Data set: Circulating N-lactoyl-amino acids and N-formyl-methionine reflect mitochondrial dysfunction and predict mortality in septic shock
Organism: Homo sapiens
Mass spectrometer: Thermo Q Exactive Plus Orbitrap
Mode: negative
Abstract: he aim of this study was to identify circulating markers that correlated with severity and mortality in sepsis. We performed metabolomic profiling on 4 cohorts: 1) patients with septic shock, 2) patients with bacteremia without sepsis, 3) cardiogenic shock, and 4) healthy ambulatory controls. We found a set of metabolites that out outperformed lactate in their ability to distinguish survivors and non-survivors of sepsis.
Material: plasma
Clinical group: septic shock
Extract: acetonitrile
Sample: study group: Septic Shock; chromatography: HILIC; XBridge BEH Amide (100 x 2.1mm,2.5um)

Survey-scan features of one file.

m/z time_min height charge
381.039 5.83 5.9e5 -
463.042 5.83 5.9e5 -
217.033 5.83 5.6e5 -
545.045 5.83 5.3e5 -
469.057 5.83 4.8e5 -
809.022 5.83 4.1e5 -
920.045 5.83 3.7e5 -
575.496 5.83 3.4e5 -
305.198 5.83 2.9e5 -
645.016 5.83 2.9e5 -
891.025 5.83 2.7e5 -
304.964 5.83 1.9e5 -
636.043 5.83 1.5e5 -
185.043 5.85 5.0e5 -
305.052 5.85 3.3e5 -
128.005 5.85 3.2e5 -
739.502 5.85 2.8e5 -
96.759 5.85 2.7e5 -
386.772 5.85 2.1e5 -
701.023 5.85 2.0e5 -
606.971 5.85 1.6e5 -
108.007 5.85 1.3e5 -
483.133 5.87 9.0e5 -
127.051 5.87 8.1e5 -
423.112 5.87 5.6e5 -
117.019 5.87 4.1e5 -
79.451 5.87 3.6e5 -
962.052 5.87 3.3e5 -
304.845 5.87 3.3e5 -
223.131 5.87 2.1e5 -
73.002 5.87 1.8e5 -
756.039 5.87 1.8e5 -
82.114 5.87 1.3e5 -
222.909 5.89 3.6e5 -
124.998 5.89 1.5e5 -
495.056 5.91 1.3e6 -
128.035 5.91 1.2e6 -
140.994 5.91 9.4e5 -
801.087 5.91 9.0e5 -
577.059 5.91 8.9e5 -
210.050 5.91 8.9e5 -
141.934 5.91 8.4e5 -
661.042 5.91 6.3e5 -
743.045 5.91 5.3e5 -
825.047 5.91 4.2e5 -
883.089 5.91 3.0e5 -
799.968 5.91 1.5e5 -
87.045 5.91 1.1e5 -
155.033 5.93 3.8e5 -
223.006 5.93 3.5e5 -
140.897 5.93 2.0e5 -
258.047 5.95 1.0e6 -
400.071 5.95 7.3e5 -
176.044 5.95 7.1e5 -
340.051 5.95 6.4e5 -
422.054 5.95 5.1e5 -
482.074 5.95 4.9e5 -
564.078 5.95 3.9e5 -
97.027 5.95 3.2e5 -
504.057 5.95 2.7e5 -
514.050 5.97 8.1e5 -
599.064 5.97 5.0e5 -
208.020 5.97 3.5e5 -
118.969 5.97 2.7e5 -
172.033 5.97 2.7e5 -
961.548 5.97 1.7e5 -
517.061 5.99 9.9e5 -
459.058 5.99 6.5e5 -
173.068 5.99 5.9e5 -
596.054 5.99 5.2e5 -
211.030 5.99 3.7e5 -
255.071 5.99 3.4e5 -
317.034 5.99 3.0e5 -
305.204 5.99 3.0e5 -
293.034 5.99 2.7e5 -
96.009 5.99 1.7e5 -
377.055 6.01 1.2e6 -
113.036 6.01 5.4e5 -
541.061 6.01 4.9e5 -
235.031 6.01 3.6e5 -
223.133 6.01 2.8e5 -
82.003 6.03 9.5e5 -
328.000 6.05 2.0e5 -
140.898 6.05 1.7e5 -
125.993 6.05 1.6e5 -
275.038 6.06 1.1e6 -
237.049 6.06 7.8e5 -
141.041 6.06 7.1e5 -
357.041 6.06 2.5e5 -
272.013 6.06 1.4e5 -
141.035 6.08 1.0e6 -
140.992 6.08 6.7e5 -
286.973 6.08 2.7e5 -
154.012 6.08 2.7e5 -
250.031 6.10 1.1e6 -
140.999 6.10 1.0e6 -
168.028 6.10 9.6e5 -
228.049 6.10 5.6e5 -
256.091 6.10 5.2e5 -
290.024 6.10 1.6e5 -
86.025 6.10 1.3e5 -
614.986 6.12 9.8e5 -
141.037 6.12 9.0e5 -
106.986 6.12 4.4e5 -
305.199 6.12 2.9e5 -
239.077 6.12 2.4e5 -
73.002 6.12 1.7e5 -
668.977 6.14 1.1e6 -
680.958 6.14 8.6e5 -
510.025 6.14 7.0e5 -
116.972 6.14 6.6e5 -
838.043 6.14 5.3e5 -
873.984 6.14 4.9e5 -
619.020 6.14 3.9e5 -
79.451 6.14 3.2e5 -
133.014 6.14 2.7e5 -
183.014 6.14 2.7e5 -
845.967 6.14 2.3e5 -
729.975 6.14 2.0e5 -
961.047 6.16 1.1e6 -
696.989 6.16 1.0e6 -
627.975 6.16 1.0e6 -
493.994 6.16 8.2e5 -
70.340 6.16 7.2e5 -
778.992 6.16 6.8e5 -
140.108 6.16 6.7e5 -
127.997 6.16 6.4e5 -
792.484 6.16 4.6e5 -
721.959 6.16 4.6e5 -
659.001 6.16 4.3e5 -
545.972 6.16 3.9e5 -
688.974 6.16 3.4e5 -
639.956 6.16 3.2e5 -
292.011 6.16 2.7e5 -
140.009 6.16 2.7e5 -
802.953 6.16 2.3e5 -
672.971 6.16 2.2e5 -
903.507 6.16 1.8e5 -
722.460 6.16 1.8e5 -
222.983 6.16 1.8e5 -
709.979 6.18 1.3e6 1
223.011 6.18 1.2e6 -
468.995 6.18 5.6e5 -
780.503 6.18 3.6e5 2
469.001 6.18 3.5e5 -
386.993 6.18 3.4e5 -
833.485 6.18 2.9e5 -
756.040 6.18 2.8e5 -
429.023 6.18 2.7e5 -
386.772 6.18 2.5e5 -
289.012 6.18 2.4e5 -
550.989 6.18 2.2e5 -
73.002 6.18 2.2e5 -
996.989 6.18 2.1e5 -
874.485 6.18 2.1e5 -
302.138 6.18 1.6e5 -
850.022 6.20 4.4e5 2
751.482 6.20 4.1e5 2
113.993 6.20 3.2e5 -
163.994 6.20 2.4e5 -
879.546 6.20 2.1e5 -
966.958 6.20 1.9e5 -
280.979 6.20 1.7e5 -
354.016 6.20 1.5e5 -
124.998 6.20 1.5e5 -
926.967 6.22 1.1e6 -
985.009 6.22 1.1e6 -
142.996 6.22 1.0e6 -
791.982 6.22 9.1e5 -
779.999 6.22 8.6e5 1
70.340 6.22 7.6e5 -
832.983 6.22 6.9e5 -
533.992 6.22 6.1e5 -
710.481 6.22 5.0e5 -
76.257 6.22 4.9e5 -
727.019 6.22 4.7e5 2
100.010 6.22 4.7e5 -
79.452 6.22 4.3e5 -
308.031 6.22 4.2e5 -
686.018 6.22 3.9e5 2
860.995 6.22 3.9e5 -
553.988 6.22 3.7e5 -
803.962 6.22 3.5e5 -
862.505 6.22 3.4e5 -
897.508 6.22 2.9e5 -
616.019 6.22 2.8e5 -
891.025 6.22 2.6e5 -
809.524 6.22 2.3e5 -
673.029 6.22 2.3e5 -
920.548 6.22 2.3e5 -
183.064 6.22 1.9e5 -
494.995 6.22 1.9e5 -
856.945 6.22 1.7e5 -
70.451 6.22 1.4e5 -
750.980 6.24 1.1e6 1
844.964 6.24 1.1e6 -
635.040 6.24 1.0e6 -
762.961 6.24 9.2e5 -
657.498 6.24 7.5e5 -
586.974 6.24 6.9e5 2
